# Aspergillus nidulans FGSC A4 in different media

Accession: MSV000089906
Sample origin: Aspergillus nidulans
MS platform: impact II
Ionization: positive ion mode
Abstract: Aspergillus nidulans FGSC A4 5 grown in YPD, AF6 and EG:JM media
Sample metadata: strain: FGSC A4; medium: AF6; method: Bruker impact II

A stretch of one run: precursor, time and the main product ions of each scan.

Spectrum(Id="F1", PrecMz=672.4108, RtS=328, mz_values=[133.0806, 177.1076, 195.1188, 221.1352, 239.1461, 243.1197, 283.1730, 287.1469, 327.2004, 331.1744, 371.2272, 375.2005, 415.2542, 459.2809], intensity_values=[78, 100, 22, 40, 47, 32, 50, 36, 46, 35, 40, 30, 31, 29])

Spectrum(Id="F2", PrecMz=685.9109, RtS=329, mz_values=[133.0806, 175.0919, 177.1078, 221.1351, 239.1456, 283.1734, 287.1469, 327.2006, 331.1740, 371.2268, 375.2015, 415.2546, 419.2281, 503.3084], intensity_values=[65, 21, 100, 29, 35, 40, 28, 39, 25, 28, 24, 28, 24, 20])

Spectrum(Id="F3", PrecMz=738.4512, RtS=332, mz_values=[133.0805, 177.1077, 221.1348, 239.1461, 243.1199, 283.1734, 287.1471, 327.2007, 331.1743, 371.2270, 375.2011, 415.2540, 419.2285, 459.2813], intensity_values=[64, 100, 34, 41, 23, 45, 28, 48, 28, 38, 27, 31, 23, 21])

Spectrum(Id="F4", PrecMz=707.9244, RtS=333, mz_values=[133.0804, 177.1077, 221.1351, 239.1461, 243.1205, 283.1719, 287.1458, 327.1989, 331.1745, 371.2287, 375.2009, 415.2533, 459.2818, 463.2560], intensity_values=[48, 100, 38, 30, 28, 26, 28, 40, 28, 24, 23, 38, 34, 22])

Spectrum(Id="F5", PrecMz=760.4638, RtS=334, mz_values=[133.0805, 177.1076, 221.1350, 239.1455, 243.1195, 283.1731, 287.1460, 327.2001, 331.1740, 371.2269, 375.2005, 415.2536, 419.2271, 459.2813], intensity_values=[70, 100, 41, 39, 25, 47, 25, 46, 33, 50, 27, 35, 28, 27])

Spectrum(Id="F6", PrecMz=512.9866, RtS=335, mz_values=[133.0807, 177.1076, 195.1179, 221.1344, 239.1456, 265.1625, 283.1733, 327.1998, 371.2271, 415.2545, 459.2812, 495.9603, 496.2944, 503.3059], intensity_values=[59, 100, 28, 48, 46, 26, 35, 31, 41, 31, 29, 42, 29, 23])

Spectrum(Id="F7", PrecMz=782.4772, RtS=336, mz_values=[133.0802, 177.1076, 195.1189, 221.1354, 239.1456, 283.1734, 287.1474, 327.2010, 331.1740, 371.2277, 375.2006, 415.2533, 419.2298, 459.2798], intensity_values=[63, 100, 26, 40, 38, 54, 32, 49, 31, 42, 28, 27, 29, 27])

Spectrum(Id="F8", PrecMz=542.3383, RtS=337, mz_values=[133.0807, 177.1082, 221.1350, 239.1462, 265.1629, 283.1732, 327.2010, 371.2283, 415.2551, 459.2812, 525.3110, 525.6469, 530.9885, 531.3226], intensity_values=[68, 100, 75, 57, 44, 61, 49, 56, 54, 48, 51, 49, 39, 54])

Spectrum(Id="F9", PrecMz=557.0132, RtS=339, mz_values=[133.0810, 177.1080, 195.1184, 221.1340, 283.1732, 327.2007, 371.2283, 415.2536, 459.2818, 503.3088, 539.9861, 540.3212, 545.6630, 545.9973], intensity_values=[66, 100, 32, 50, 35, 40, 31, 41, 46, 30, 50, 32, 30, 41])

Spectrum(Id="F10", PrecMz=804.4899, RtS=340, mz_values=[133.0803, 177.1082, 194.1109, 221.1339, 239.1473, 265.1645, 283.1725, 327.2002, 331.1725, 371.2277, 375.2027, 415.2552, 432.2817, 463.2535], intensity_values=[81, 100, 31, 64, 28, 28, 25, 58, 36, 45, 47, 45, 26, 25])

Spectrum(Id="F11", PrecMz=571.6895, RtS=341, mz_values=[133.0812, 177.1075, 221.1352, 239.1471, 243.1200, 283.1726, 327.2000, 415.2528, 459.2825, 503.3074, 554.6632, 554.9963, 560.3387, 560.6731], intensity_values=[87, 100, 60, 46, 27, 44, 60, 33, 42, 30, 40, 29, 40, 29])

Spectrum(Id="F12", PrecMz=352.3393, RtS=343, mz_values=[121.0952, 135.0751, 136.0713, 159.0777, 186.1445, 187.0619, 195.0175, 203.0853, 227.1974, 229.8931, 238.1086, 250.8476, 251.9917, 271.0798], intensity_values=[39, 64, 38, 50, 61, 41, 41, 44, 100, 38, 43, 48, 38, 52])

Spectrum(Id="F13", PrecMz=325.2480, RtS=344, mz_values=[136.1065, 148.1072, 154.1174, 155.1216, 171.1440, 180.9395, 196.9355, 198.9510, 199.9514, 200.9488, 214.9472, 216.9613, 232.0010, 279.0913], intensity_values=[8, 5, 100, 17, 21, 52, 22, 47, 13, 10, 13, 34, 6, 11])

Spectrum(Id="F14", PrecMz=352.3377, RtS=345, mz_values=[123.1115, 138.0859, 147.1135, 172.1265, 172.8571, 186.1458, 187.0932, 195.9515, 215.0544, 225.0417, 227.1975, 228.0869, 240.1201, 247.0491], intensity_values=[70, 100, 37, 35, 53, 54, 45, 35, 36, 43, 69, 36, 77, 41])

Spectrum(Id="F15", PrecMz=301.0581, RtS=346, mz_values=[132.9347, 135.1118, 168.0069, 172.8587, 176.9259, 181.1162, 186.1442, 194.9366, 198.9509, 204.9328, 210.0747, 211.0614, 214.9454, 228.0870], intensity_values=[67, 23, 28, 30, 50, 24, 23, 68, 24, 100, 28, 34, 35, 26])

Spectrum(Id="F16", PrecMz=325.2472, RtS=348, mz_values=[137.0915, 154.1172, 155.1205, 171.1441, 180.9389, 196.9362, 198.9516, 210.0082, 216.9622, 225.0389, 229.0089, 235.8313, 270.2763, 279.0911], intensity_values=[14, 100, 40, 38, 25, 20, 23, 13, 15, 9, 9, 13, 11, 27])

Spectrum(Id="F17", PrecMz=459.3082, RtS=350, mz_values=[133.0795, 177.1054, 195.0938, 211.0541, 241.1514, 317.1229, 318.8900, 334.1737, 338.1880, 344.0199, 347.0086, 347.9874, 366.8567, 416.2258], intensity_values=[39, 53, 43, 38, 37, 54, 38, 43, 100, 43, 41, 62, 39, 42])

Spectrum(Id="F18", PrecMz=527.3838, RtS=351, mz_values=[154.1171, 170.1137, 171.1450, 172.1474, 194.1103, 233.9770, 279.0305, 305.2234, 306.2031, 323.2317, 324.2341, 337.1758, 340.2576, 341.2418], intensity_values=[71, 35, 100, 20, 18, 15, 16, 18, 15, 73, 16, 16, 35, 49])

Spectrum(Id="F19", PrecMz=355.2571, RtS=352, mz_values=[127.0887, 171.1466, 185.1669, 217.1959, 309.2950, 311.3116, 312.3148, 313.3120, 329.3225, 330.3247, 331.3240, 337.2472, 352.3385, 353.3413], intensity_values=[5, 8, 8, 5, 7, 100, 25, 5, 94, 30, 6, 5, 39, 11])

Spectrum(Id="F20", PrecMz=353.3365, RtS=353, mz_values=[127.0874, 154.1172, 162.0862, 168.1357, 169.1350, 171.1512, 182.1493, 185.1621, 194.1123, 197.0545, 239.0653, 240.1202, 273.0434, 279.0322], intensity_values=[27, 100, 26, 31, 24, 40, 59, 23, 99, 23, 26, 83, 29, 24])

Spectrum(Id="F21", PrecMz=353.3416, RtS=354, mz_values=[127.0892, 157.1360, 171.1519, 185.1671, 213.2003, 227.1984, 240.1201, 259.2427, 281.2631, 309.2952, 311.3109, 312.3152, 329.3222, 330.3268], intensity_values=[19, 26, 17, 23, 35, 19, 27, 26, 20, 43, 85, 18, 100, 23])

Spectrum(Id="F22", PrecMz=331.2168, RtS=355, mz_values=[155.1019, 215.1761, 220.1296, 234.1083, 262.0280, 272.8794, 275.1966, 277.2161, 290.0591, 294.2392, 301.0551, 313.2720, 317.1498, 331.2152], intensity_values=[16, 16, 18, 14, 15, 13, 12, 19, 20, 15, 20, 13, 12, 100])

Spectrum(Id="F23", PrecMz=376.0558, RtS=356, mz_values=[172.1293, 195.1200, 247.9310, 249.9256, 250.9282, 251.9244, 267.9371, 268.9398, 274.9146, 285.9477, 294.0034, 320.0051, 338.0202, 344.9941], intensity_values=[9, 5, 7, 100, 12, 7, 60, 8, 9, 11, 11, 10, 8, 9])

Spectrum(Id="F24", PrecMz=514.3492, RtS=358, mz_values=[154.1174, 155.1206, 171.1447, 172.1294, 172.1480, 291.2046, 306.2055, 309.2160, 323.2315, 327.2268, 341.2417, 346.8431, 362.8146, 387.1650], intensity_values=[54, 9, 100, 6, 7, 10, 10, 15, 26, 25, 18, 8, 8, 6])

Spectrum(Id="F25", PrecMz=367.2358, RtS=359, mz_values=[154.9988, 165.1227, 176.1396, 183.1331, 194.1108, 200.1605, 215.1234, 226.0482, 244.1540, 244.8755, 244.9193, 261.0272, 263.0202, 279.0375], intensity_values=[25, 25, 100, 25, 76, 48, 28, 32, 81, 42, 42, 75, 28, 43])

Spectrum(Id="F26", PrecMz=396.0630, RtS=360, mz_values=[183.1333, 194.1112, 195.1177, 200.1601, 201.1641, 212.1601, 222.1432, 223.1470, 267.9372, 311.1657, 313.1649, 352.0516, 354.1542, 361.0229], intensity_values=[12, 28, 10, 100, 14, 6, 44, 9, 6, 7, 7, 6, 7, 11])

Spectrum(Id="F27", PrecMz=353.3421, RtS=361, mz_values=[137.0926, 170.1116, 182.0928, 208.8978, 210.0052, 223.0455, 227.1947, 232.0143, 253.2332, 254.2079, 267.0755, 295.1908, 310.0674, 336.1957], intensity_values=[70, 66, 100, 63, 67, 59, 90, 62, 61, 58, 55, 61, 57, 85])

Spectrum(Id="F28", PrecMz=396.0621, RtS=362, mz_values=[149.0182, 183.1332, 194.1109, 195.1151, 200.1607, 201.1635, 222.1425, 223.1479, 310.1592, 311.1644, 313.1669, 315.1611, 329.1755, 361.0226], intensity_values=[5, 20, 19, 5, 100, 6, 51, 5, 5, 7, 4, 5, 6, 4])

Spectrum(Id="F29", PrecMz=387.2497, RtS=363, mz_values=[149.0187, 150.0215, 155.1007, 156.0966, 159.0736, 170.1129, 195.1353, 197.0437, 207.0646, 209.0450, 235.0640, 253.0732, 289.0503, 354.0894], intensity_values=[100, 20, 20, 19, 20, 27, 27, 24, 25, 21, 19, 40, 21, 21])

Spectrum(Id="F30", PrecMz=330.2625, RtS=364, mz_values=[155.1022, 222.1434, 253.0729, 274.0875, 275.1985, 277.2136, 279.2286, 282.2763, 290.0583, 291.0595, 292.0569, 294.2403, 296.2549, 315.1786], intensity_values=[17, 18, 17, 25, 20, 66, 27, 20, 100, 20, 34, 30, 24, 18])
